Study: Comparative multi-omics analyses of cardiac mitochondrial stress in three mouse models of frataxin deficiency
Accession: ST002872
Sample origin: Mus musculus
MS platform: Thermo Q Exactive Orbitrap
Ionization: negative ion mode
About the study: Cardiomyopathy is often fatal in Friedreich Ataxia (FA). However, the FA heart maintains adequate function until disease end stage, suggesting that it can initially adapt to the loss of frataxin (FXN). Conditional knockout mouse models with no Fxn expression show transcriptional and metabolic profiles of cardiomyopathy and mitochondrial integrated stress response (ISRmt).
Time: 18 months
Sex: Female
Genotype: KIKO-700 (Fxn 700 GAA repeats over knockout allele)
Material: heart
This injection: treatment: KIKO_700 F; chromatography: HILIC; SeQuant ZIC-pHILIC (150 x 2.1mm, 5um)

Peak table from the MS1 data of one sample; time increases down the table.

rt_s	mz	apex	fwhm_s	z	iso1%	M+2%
658	132.868	6.9e4	18	-	-	-
658	192.958	6.8e4	22	-	-	-
658	103.004	6.5e4	22	-	-	-
658	204.015	6.4e4	18	-	-	-
658	112.015	6.4e4	143	-	-	-
658	157.050	6.1e4	415	-	-	-
658	140.072	5.4e4	23	-	-	-
658	269.019	5.1e4	9	-	-	-
658	178.014	5.1e4	154	-	-	-
658	302.055	5.0e4	13	-	-	-
658	137.892	4.9e4	21	-	-	-
658	299.103	4.5e4	5	-	-	-
658	198.008	4.4e4	18	-	-	-
658	144.006	4.0e4	22	-	-	-
658	209.066	3.6e4	10	-	-	-
658	263.035	3.6e4	38	-	-	-
658	214.012	3.3e4	16	-	-	-
658	118.969	3.3e4	24	-	-	-
658	138.982	3.3e4	18	-	-	-
658	332.059	3.2e4	10	-	-	-
658	239.140	3.2e4	20	-	-	-
658	162.077	3.0e4	19	-	-	-
658	233.030	3.0e4	33	-	-	-
658	193.024	2.9e4	15	-	-	-
658	155.010	2.7e4	24	-	-	-
658	200.056	2.5e4	13	-	-	-
658	161.994	2.5e4	5	-	-	-
658	190.026	2.4e4	22	-	-	-
658	168.005	2.3e4	24	-	-	-
659	561.111	1.5e5	9	1	21	-
659	214.996	1.4e5	21	-	-	-
659	170.997	8.0e4	26	-	-	-
659	132.900	6.4e4	22	-	-	-
659	184.061	5.2e4	38	-	-	-
659	207.014	4.9e4	30	-	-	-
659	268.050	4.8e4	9	-	-	-
659	493.052	3.4e4	7	-	-	-
659	116.983	3.2e4	23	-	-	-
659	154.993	3.1e4	16	-	-	-
659	232.047	2.6e4	10	-	-	-
